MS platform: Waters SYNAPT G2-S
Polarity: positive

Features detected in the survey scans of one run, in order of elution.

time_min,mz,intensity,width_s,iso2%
7.04,815.010,1.8e3,4,-
7.07,520.329,5.0e3,5,-
7.12,174.076,2.0e3,55,-
7.12,102.014,1.3e3,80,-
7.12,117.022,1.2e3,81,-
7.15,301.075,2.9e3,168,-
7.15,131.930,1.4e3,120,-
7.19,289.046,2.8e3,119,-
7.20,283.044,2.1e3,84,-
7.20,319.026,1.3e3,14,-
7.24,1006.486,6.2e3,5,-
7.24,113.964,3.7e3,147,-
10.22,471.216,3.0e3,5,-
10.41,437.260,5.1e3,9,-
10.41,396.170,2.7e3,7,-
10.43,177.007,4.0e3,8,-
10.49,326.214,4.6e3,25,-
10.51,235.013,2.4e3,8,-
10.54,659.372,5.1e3,7,-
10.56,327.226,5.8e3,10,-
10.56,505.300,3.4e3,7,-
10.63,209.190,3.9e3,5,-
10.66,423.197,6.2e3,4,-
10.73,471.217,3.0e3,9,-
10.75,479.271,4.0e3,17,-
10.80,451.276,5.7e3,11,-
10.80,741.530,5.6e3,8,-
10.83,337.233,4.7e3,5,-
10.83,293.208,4.3e3,5,-
10.83,187.148,3.4e3,8,-
10.84,505.297,4.1e3,12,-
10.86,351.223,6.1e3,4,-
10.86,245.151,3.5e3,7,-
10.86,597.080,2.9e3,11,-
11.14,727.565,4.0e3,16,-
11.18,131.002,4.6e3,11,-
11.22,361.273,4.9e3,4,-
11.23,437.259,4.1e3,34,-
11.25,237.112,4.0e3,4,-
11.27,217.104,2.1e3,40,-
11.29,132.077,5.1e3,7,-
11.30,161.096,4.9e3,4,-
11.30,371.262,2.1e3,25,-
11.32,200.201,6.1e3,4,-
11.32,429.293,4.4e3,4,-
11.32,309.277,2.9e3,10,-
11.34,395.276,4.7e3,5,-
11.34,407.249,2.5e3,12,-
11.35,576.341,3.6e3,15,-
11.35,139.988,3.5e3,49,-
11.37,544.337,5.8e3,4,-
11.37,495.245,5.2e3,6,-
11.37,255.170,4.4e3,7,-
11.41,577.132,2.8e3,4,-
11.44,324.325,3.5e3,4,-
11.44,535.345,2.7e3,8,-
11.44,140.069,1.2e3,21,-
11.46,542.438,3.5e3,7,-
11.46,396.170,1.9e3,20,-
11.47,421.338,6.3e3,5,-
11.47,181.122,5.2e3,5,-
11.47,706.584,2.2e3,6,-
11.50,745.360,5.5e3,6,-
11.50,502.496,3.6e3,44,-
11.52,465.233,5.9e3,8,-
11.52,524.336,2.0e3,5,-
11.52,678.410,1.5e3,9,-
11.54,743.530,3.6e3,8,-
11.54,621.323,3.4e3,15,-
11.54,281.211,2.4e3,4,-
11.54,549.486,1.7e3,11,-
11.55,425.286,3.6e3,4,-
11.55,357.300,2.7e3,8,-
11.57,275.250,4.1e3,5,-
11.57,413.264,2.6e3,18,-
11.57,399.285,2.3e3,5,-
11.57,133.065,2.0e3,4,-
11.57,177.127,1.8e3,8,-
11.57,115.964,1.6e3,25,-
11.57,635.361,1.2e3,6,-
11.59,209.153,4.2e3,5,-
11.59,843.398,4.0e3,7,-
11.59,327.252,3.8e3,4,-
11.59,219.175,3.2e3,8,-
11.59,275.109,2.1e3,5,-
11.59,318.239,1.8e3,6,-
11.59,416.371,1.4e3,4,-
11.61,724.521,4.8e3,5,-
11.61,437.256,2.9e3,8,-
11.61,727.572,2.1e3,14,-
11.61,293.209,2.0e3,10,-
11.61,535.331,1.6e3,8,-
11.61,171.099,1.1e3,7,-
11.61,478.329,9.7e2,5,-
11.62,623.303,4.3e3,4,-
11.62,114.066,2.8e3,46,-
11.64,428.375,3.4e3,13,-
11.64,229.141,3.0e3,49,-
11.64,343.786,2.8e3,40,-
11.64,299.161,2.6e3,4,-
